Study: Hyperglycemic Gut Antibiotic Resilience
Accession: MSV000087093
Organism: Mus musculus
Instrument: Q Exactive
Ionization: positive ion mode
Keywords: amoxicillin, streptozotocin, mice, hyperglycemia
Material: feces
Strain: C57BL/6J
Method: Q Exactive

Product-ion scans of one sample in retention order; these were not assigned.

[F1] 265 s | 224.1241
53.038: 0.020; 58.064: 0.143; 60.080: 0.079; 77.037: 0.016; 79.053: 0.234; 91.052: 0.208; 93.068: 0.686; 95.047: 0.050; 103.052: 0.040; 105.043: 0.023; 109.061: 0.014; 113.961: 0.039; 119.047: 0.080; 121.063: 0.212; 131.972: 0.017; 136.073: 0.014; 141.955: 0.022; 159.966: 0.031; 165.052: 0.388; 178.083: 0.052; 182.077: 0.017; 186.088: 0.015; 200.967: 0.018; 224.124: 1.000

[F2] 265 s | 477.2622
56.049: 0.050; 58.064: 0.025; 69.068: 0.062; 70.027: 0.093; 70.064: 0.271; 72.079: 0.034; 74.059: 0.145; 81.068: 0.032; 84.043: 0.050; 84.079: 0.103; 86.095: 0.446; 91.053: 0.027; 93.068: 0.021; 101.069: 0.230; 116.068: 0.723; 120.078: 1.000; 124.110: 0.032; 141.099: 0.057; 142.120: 0.101; 143.115: 0.041; 187.141: 0.672; 215.135: 0.478; 245.981: 0.022; 263.134: 0.633; 266.109: 0.030; 284.118: 0.039; 317.180: 0.073; 344.189: 0.039; 362.199: 0.171; 431.184: 0.046

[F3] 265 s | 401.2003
69.032: 0.025; 70.064: 0.152; 72.079: 1.000; 73.063: 0.030; 81.068: 0.052; 84.079: 0.113; 86.095: 0.115; 88.020: 0.029; 105.068: 0.039; 107.047: 0.653; 109.063: 0.041; 123.042: 0.502; 130.084: 0.032; 149.057: 0.110; 165.051: 0.251; 195.110: 0.034; 197.089: 0.032; 219.145: 0.030; 220.129: 0.412; 236.123: 0.466; 236.144: 0.042; 237.155: 0.377; 253.150: 0.310; 401.198: 0.603

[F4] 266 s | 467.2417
56.049: 0.024; 67.053: 0.022; 69.069: 0.026; 70.064: 0.030; 82.063: 0.023; 84.079: 0.237; 86.095: 0.071; 91.052: 0.024; 94.063: 0.041; 108.042: 0.041; 110.069: 0.055; 120.079: 0.036; 130.084: 0.046; 133.086: 0.022; 148.109: 1.000; 156.074: 0.023; 191.114: 0.037; 192.098: 0.214; 211.139: 0.022; 235.139: 0.074; 253.150: 0.075; 261.118: 0.107; 279.128: 0.038; 297.105: 0.028; 297.139: 0.533; 320.191: 0.033; 362.199: 0.050; 425.229: 0.073; 449.231: 0.030; 467.235: 0.157

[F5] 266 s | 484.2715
58.064: 0.040; 70.064: 0.071; 72.043: 0.031; 72.079: 0.100; 84.079: 0.137; 86.095: 0.033; 93.068: 0.031; 95.084: 0.024; 100.074: 0.104; 107.047: 0.713; 110.069: 0.111; 112.110: 0.052; 113.105: 0.038; 114.089: 0.158; 149.057: 0.078; 171.146: 0.059; 180.099: 0.020; 205.130: 0.104; 206.114: 1.000; 277.186: 0.170; 318.211: 0.669; 319.194: 0.091; 336.221: 0.239; 484.275: 0.303

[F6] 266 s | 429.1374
57.069: 0.041; 67.053: 0.037; 69.069: 0.029; 70.064: 0.104; 71.048: 0.146; 72.043: 0.082; 72.079: 0.041; 78.036: 0.027; 81.068: 0.025; 84.079: 0.113; 85.063: 0.066; 86.095: 0.097; 88.020: 0.116; 95.048: 0.045; 98.983: 0.032; 99.053: 0.114; 109.063: 0.026; 112.073: 0.029; 113.057: 0.045; 114.035: 0.053; 120.078: 0.026; 124.073: 0.071; 130.062: 0.024; 130.084: 0.039; 131.050: 0.039; 132.045: 0.111; 142.083: 0.221; 159.055: 0.202; 175.050: 0.046; 183.038: 0.036; 184.093: 0.058; 243.110: 0.047; 261.121: 0.234; 331.162: 1.000; 359.096: 0.056; 429.135: 0.036

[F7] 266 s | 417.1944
55.053: 0.038; 56.894: 0.024; 70.064: 0.098; 72.079: 0.814; 78.923: 0.021; 81.068: 0.032; 84.079: 0.144; 86.095: 0.071; 91.052: 0.028; 119.928: 0.027; 123.042: 1.000; 130.084: 0.026; 137.058: 0.055; 153.100: 0.026; 165.051: 0.310; 235.139: 0.073; 236.098: 0.030; 236.123: 0.757; 253.149: 0.562; 268.128: 0.024; 417.193: 0.545

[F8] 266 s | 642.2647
56.049: 0.046; 70.064: 0.084; 72.079: 0.045; 74.059: 0.261; 84.043: 0.034; 84.079: 0.042; 86.095: 0.048; 91.052: 0.096; 110.069: 0.023; 119.047: 0.104; 128.068: 0.026; 130.063: 0.034; 132.078: 0.038; 136.073: 1.000; 146.057: 0.104; 159.088: 0.073; 188.067: 0.219; 202.083: 0.020; 205.093: 0.077; 306.138: 0.155; 319.122: 0.082; 337.132: 0.081; 374.163: 0.028; 392.174: 0.041; 420.167: 0.062; 606.241: 0.067

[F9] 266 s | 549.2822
69.069: 0.022; 70.064: 0.164; 72.079: 0.028; 82.064: 0.053; 84.079: 0.031; 86.095: 0.299; 100.074: 1.000; 116.068: 0.533; 120.078: 0.531; 146.078: 0.979; 213.156: 0.030; 259.160: 0.363; 263.134: 0.506; 287.154: 0.423; 434.220: 0.102

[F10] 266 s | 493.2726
70.064: 0.058; 84.079: 0.234; 86.095: 0.071; 91.052: 0.157; 93.068: 0.022; 98.095: 0.131; 100.074: 0.083; 107.047: 0.029; 110.095: 0.035; 112.110: 0.107; 113.069: 0.053; 116.067: 0.022; 117.031: 0.052; 119.047: 0.295; 120.055: 0.281; 122.977: 0.024; 129.136: 0.056; 145.025: 0.057; 146.033: 0.077; 155.115: 0.280; 163.035: 0.023; 212.172: 0.029; 214.187: 0.028; 229.197: 0.063; 237.089: 0.027; 247.071: 0.026; 251.065: 0.173; 253.081: 0.043; 265.080: 0.313; 269.075: 0.038; 322.137: 0.038; 348.154: 0.023; 450.228: 0.034; 464.247: 0.044; 472.288: 0.022; 493.272: 1.000

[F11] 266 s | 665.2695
69.068: 0.070; 70.064: 0.299; 84.079: 0.107; 86.095: 0.149; 94.063: 0.087; 107.047: 0.064; 120.078: 0.075; 122.058: 0.216; 140.068: 0.459; 146.057: 0.167; 172.036: 0.165; 174.051: 0.237; 176.067: 0.127; 204.061: 0.347; 206.077: 0.142; 243.108: 0.142; 283.103: 0.084; 285.117: 0.233; 303.128: 0.409; 313.112: 0.393; 331.123: 0.104; 345.138: 0.285; 360.162: 0.067; 372.127: 0.063; 387.149: 0.088; 406.168: 0.064; 415.144: 0.151; 416.150: 0.236; 430.166: 0.065; 434.162: 0.063; 446.161: 0.094; 474.155: 0.253; 475.163: 0.073; 597.227: 0.113; 615.232: 1.000; 647.260: 0.068

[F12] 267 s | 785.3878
61.010: 0.081; 70.064: 0.188; 84.079: 0.598; 86.095: 0.055; 116.068: 0.048; 132.082: 1.000; 136.059: 0.027; 159.088: 0.027; 213.119: 0.095; 260.137: 0.048; 288.131: 0.139; 348.063: 0.022; 387.198: 0.149; 545.279: 0.055; 573.274: 0.241; 670.329: 0.020

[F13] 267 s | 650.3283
70.064: 0.154; 72.079: 0.068; 82.064: 0.164; 84.079: 0.079; 86.095: 0.152; 100.074: 1.000; 101.069: 0.020; 102.053: 0.036; 110.058: 0.030; 110.069: 0.036; 112.110: 0.035; 116.068: 0.188; 120.078: 0.146; 127.085: 0.023; 130.048: 0.033; 132.063: 0.023; 145.094: 0.030; 146.079: 0.048; 169.131: 0.025; 195.145: 0.048; 203.099: 0.047; 211.105: 0.023; 213.155: 0.061; 229.112: 0.086; 241.149: 0.023; 247.124: 0.308; 257.105: 0.021; 263.134: 0.190; 274.134: 0.055; 342.196: 0.041; 360.206: 0.210; 370.192: 0.050; 388.200: 0.255; 434.017: 0.021; 535.265: 0.107

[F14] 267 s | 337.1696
55.017: 0.037; 55.053: 0.069; 67.053: 0.076; 68.985: 0.033; 71.048: 0.047; 79.053: 0.056; 80.031: 0.037; 81.068: 0.104; 84.079: 0.165; 86.095: 0.057; 91.052: 0.038; 93.068: 0.057; 95.047: 0.101; 95.084: 0.084; 96.079: 0.070; 105.068: 0.089; 107.008: 0.043; 107.084: 0.103; 109.062: 0.073; 109.099: 0.079; 121.099: 0.054; 124.073: 0.232; 133.099: 0.059; 136.073: 0.652; 137.044: 0.039; 151.109: 0.046; 152.068: 0.086; 154.083: 0.087; 159.114: 0.052; 164.067: 1.000; 166.120: 0.042; 180.062: 0.130; 182.078: 0.901; 202.120: 0.079; 255.075: 0.162; 337.172: 0.098

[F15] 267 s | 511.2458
55.053: 0.031; 67.053: 0.026; 69.069: 0.052; 70.064: 0.135; 72.080: 0.024; 76.038: 0.074; 81.032: 0.051; 81.068: 0.024; 83.084: 0.024; 84.079: 0.120; 86.095: 0.240; 88.038: 0.061; 91.053: 0.024; 96.043: 0.348; 98.094: 0.041; 108.042: 0.052; 108.079: 0.023; 112.074: 0.025; 114.053: 0.064; 116.068: 0.034; 120.078: 0.040; 126.089: 0.025; 130.063: 0.051; 132.079: 0.026; 136.037: 0.831; 144.099: 0.152; 154.083: 0.022; 188.140: 0.037; 221.124: 1.000; 221.146: 0.045; 249.118: 0.070; 273.119: 0.055; 368.186: 0.024; 396.181: 0.034; 416.211: 0.034; 511.245: 0.998

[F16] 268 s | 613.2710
70.064: 0.421; 72.079: 0.186; 81.068: 0.073; 84.079: 0.171; 86.095: 1.000; 93.068: 0.066; 105.068: 0.069; 107.083: 0.088; 119.083: 0.070; 126.020: 0.628; 133.099: 0.076; 143.115: 0.101; 145.098: 0.111; 157.098: 0.091; 157.131: 0.397; 159.114: 0.072; 171.112: 0.109; 183.113: 0.070; 185.126: 0.208; 199.104: 0.081; 199.144: 0.114; 208.060: 0.119; 209.128: 0.194; 211.144: 0.071; 213.159: 0.082; 227.099: 0.102; 227.139: 0.166; 227.175: 0.086; 242.144: 0.144; 270.176: 0.066; 319.236: 0.184; 337.246: 0.288; 462.258: 0.842; 480.268: 0.511; 498.278: 0.284; 516.287: 0.126

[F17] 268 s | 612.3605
55.053: 0.045; 69.069: 0.038; 70.064: 0.455; 72.079: 0.272; 84.043: 0.024; 84.079: 0.189; 86.095: 1.000; 87.098: 0.040; 102.053: 0.029; 105.067: 0.025; 126.019: 0.069; 129.100: 0.057; 130.084: 0.045; 143.116: 0.102; 157.131: 0.457; 171.110: 0.080; 185.125: 0.197; 185.161: 0.028; 199.104: 0.108; 199.144: 0.031; 204.130: 0.052; 209.128: 0.024; 213.157: 0.025; 227.098: 0.094; 242.145: 0.191; 270.177: 0.047; 301.147: 0.030; 327.233: 0.080; 337.246: 0.029; 341.211: 0.048; 355.226: 0.058; 454.292: 0.051; 461.246: 0.030; 462.258: 0.099; 479.255: 0.026; 480.270: 0.050

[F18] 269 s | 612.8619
70.064: 0.476; 72.079: 0.247; 84.079: 0.170; 86.095: 1.000; 105.068: 0.073; 107.083: 0.079; 119.083: 0.088; 126.020: 0.504; 129.100: 0.073; 133.099: 0.065; 143.115: 0.101; 145.099: 0.065; 147.113: 0.063; 157.098: 0.093; 157.131: 0.404; 159.114: 0.081; 171.111: 0.124; 183.112: 0.064; 185.126: 0.235; 199.104: 0.087; 199.144: 0.065; 208.059: 0.081; 209.128: 0.137; 213.159: 0.098; 225.159: 0.062; 227.098: 0.086; 227.138: 0.097; 227.175: 0.061; 242.145: 0.168; 270.177: 0.063; 319.235: 0.116; 337.245: 0.245; 462.258: 0.695; 480.269: 0.377; 498.279: 0.287; 516.287: 0.119

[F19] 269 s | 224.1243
53.038: 0.019; 58.064: 0.167; 60.080: 0.098; 73.063: 0.041; 77.037: 0.015; 79.053: 0.264; 80.048: 0.017; 81.965: 0.016; 91.053: 0.209; 93.068: 0.728; 95.047: 0.061; 103.052: 0.038; 105.043: 0.040; 113.961: 0.029; 119.047: 0.073; 121.063: 0.221; 122.058: 0.027; 141.956: 0.019; 159.966: 0.019; 165.052: 0.396; 178.083: 0.022; 178.119: 0.037; 213.906: 0.015; 224.124: 1.000

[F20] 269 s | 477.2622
56.049: 0.036; 60.056: 0.030; 60.080: 0.034; 69.068: 0.050; 70.027: 0.078; 70.064: 0.304; 72.079: 0.061; 74.059: 0.127; 84.043: 0.036; 84.079: 0.148; 85.026: 0.047; 86.095: 0.425; 91.053: 0.038; 101.069: 0.174; 103.052: 0.042; 105.068: 0.041; 116.068: 0.618; 120.078: 1.000; 132.078: 0.033; 142.120: 0.077; 143.116: 0.056; 187.140: 0.739; 215.135: 0.471; 248.784: 0.035; 255.980: 0.036; 263.133: 0.548; 276.955: 0.032; 352.921: 0.041; 362.201: 0.115

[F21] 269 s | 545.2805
56.049: 0.065; 57.033: 0.068; 60.080: 0.156; 67.053: 0.047; 69.069: 0.040; 70.064: 0.120; 72.079: 0.035; 76.020: 0.063; 79.053: 0.094; 81.068: 0.091; 84.043: 0.169; 84.079: 0.130; 85.027: 0.719; 86.095: 0.078; 88.038: 0.040; 91.053: 0.120; 93.068: 0.106; 95.047: 0.040; 95.084: 0.046; 105.068: 0.066; 107.083: 0.042; 114.064: 0.051; 119.083: 0.111; 122.025: 0.134; 123.042: 0.064; 130.047: 0.282; 130.084: 0.056; 131.084: 0.041; 133.099: 0.038; 142.084: 0.042; 144.099: 0.053; 159.114: 0.036; 161.129: 0.055; 162.019: 0.053; 164.035: 0.052; 545.278: 1.000

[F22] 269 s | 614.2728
55.053: 0.089; 69.069: 0.084; 70.064: 0.362; 72.079: 0.099; 81.068: 0.106; 84.079: 0.134; 86.095: 0.441; 93.068: 0.085; 95.084: 0.111; 105.068: 0.121; 107.083: 0.136; 119.083: 0.128; 126.020: 1.000; 145.098: 0.093; 157.098: 0.122; 157.131: 0.088; 159.114: 0.132; 183.113: 0.095; 185.129: 0.109; 199.144: 0.146; 208.060: 0.186; 209.128: 0.208; 210.132: 0.093; 227.138: 0.184; 227.174: 0.088; 320.240: 0.094; 337.244: 0.253; 338.249: 0.209; 462.257: 0.753; 463.260: 0.657; 480.271: 0.339; 481.271: 0.409; 498.278: 0.201; 499.282: 0.262; 516.288: 0.137; 517.292: 0.158

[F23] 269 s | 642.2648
56.049: 0.035; 70.064: 0.056; 72.079: 0.061; 74.059: 0.219; 84.043: 0.033; 84.079: 0.029; 86.094: 0.032; 91.052: 0.078; 119.047: 0.080; 128.068: 0.028; 130.063: 0.050; 132.078: 0.034; 136.073: 1.000; 144.078: 0.038; 146.057: 0.065; 159.089: 0.065; 188.067: 0.197; 202.082: 0.031; 205.093: 0.079; 306.138: 0.137; 319.121: 0.052; 337.132: 0.085; 374.165: 0.023; 392.172: 0.030; 420.167: 0.075; 438.176: 0.022; 606.240: 0.079

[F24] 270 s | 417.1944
55.053: 0.049; 67.053: 0.033; 70.064: 0.039; 72.079: 0.953; 74.095: 0.021; 81.068: 0.021; 84.079: 0.056; 86.095: 0.063; 93.068: 0.030; 123.042: 1.000; 137.057: 0.051; 165.051: 0.382; 202.028: 0.021; 235.139: 0.044; 236.123: 0.788; 253.150: 0.650; 333.177: 0.023; 399.185: 0.021; 399.312: 0.045; 417.193: 0.551

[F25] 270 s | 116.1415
70.064: 0.101; 72.079: 0.012; 74.095: 0.483; 116.141: 1.000

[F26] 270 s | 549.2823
55.053: 0.039; 56.048: 0.033; 56.929: 0.024; 69.068: 0.037; 70.064: 0.224; 72.079: 0.097; 82.063: 0.046; 84.079: 0.127; 86.095: 0.274; 100.074: 1.000; 110.069: 0.044; 116.068: 0.615; 120.078: 0.500; 128.068: 0.031; 136.073: 0.031; 137.969: 0.028; 143.144: 0.029; 146.078: 0.862; 180.073: 0.030; 259.160: 0.443; 263.134: 0.633; 263.710: 0.036; 287.154: 0.570; 434.219: 0.145

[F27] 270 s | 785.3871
61.010: 0.098; 70.064: 0.233; 72.079: 0.036; 84.079: 0.593; 86.095: 0.046; 116.068: 0.041; 132.082: 1.000; 136.059: 0.049; 177.102: 0.021; 213.119: 0.096; 260.136: 0.033; 288.132: 0.140; 387.200: 0.121; 545.279: 0.050; 573.273: 0.225

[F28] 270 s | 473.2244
55.053: 0.025; 57.033: 0.026; 58.064: 0.023; 59.072: 0.025; 60.080: 0.130; 67.053: 0.029; 76.020: 0.026; 79.053: 0.130; 81.068: 0.029; 84.079: 0.182; 85.027: 1.000; 91.053: 0.026; 93.068: 0.112; 98.059: 0.022; 107.083: 0.082; 121.099: 0.083; 122.025: 0.098; 130.084: 0.121; 131.083: 0.022; 144.099: 0.070; 149.093: 0.041; 158.078: 0.036; 164.034: 0.050; 167.103: 0.030; 189.072: 0.027; 251.123: 0.144; 296.180: 0.028; 346.142: 0.023; 473.222: 0.750

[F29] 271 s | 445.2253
51.035: 0.023; 69.069: 0.036; 70.064: 0.102; 72.079: 0.837; 73.063: 0.032; 74.023: 0.029; 79.053: 0.051; 81.068: 0.033; 84.079: 0.083; 85.027: 0.048; 86.095: 0.115; 89.106: 0.030; 105.068: 0.041; 116.069: 0.031; 120.079: 0.033; 121.062: 0.034; 137.057: 1.000; 179.067: 0.158; 249.154: 0.055; 250.139: 0.676; 267.165: 0.482; 445.224: 0.385

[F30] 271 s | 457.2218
56.049: 0.053; 69.069: 0.120; 70.027: 0.674; 70.064: 0.253; 72.079: 0.125; 79.053: 0.085; 81.068: 0.067; 84.079: 0.299; 86.095: 0.691; 87.054: 0.062; 94.115: 0.053; 105.068: 0.061; 107.047: 0.078; 112.110: 0.064; 115.048: 0.192; 116.068: 0.127; 126.089: 0.122; 130.085: 0.073; 138.089: 0.063; 142.084: 0.072; 155.115: 0.217; 169.098: 0.057; 183.110: 0.427; 185.052: 0.059; 192.958: 0.061; 206.113: 0.071; 212.063: 0.132; 280.125: 0.207; 296.191: 0.085; 298.134: 0.487; 406.447: 0.065; 411.216: 1.000; 414.952: 0.056; 420.844: 0.064; 426.179: 0.062; 457.217: 0.271
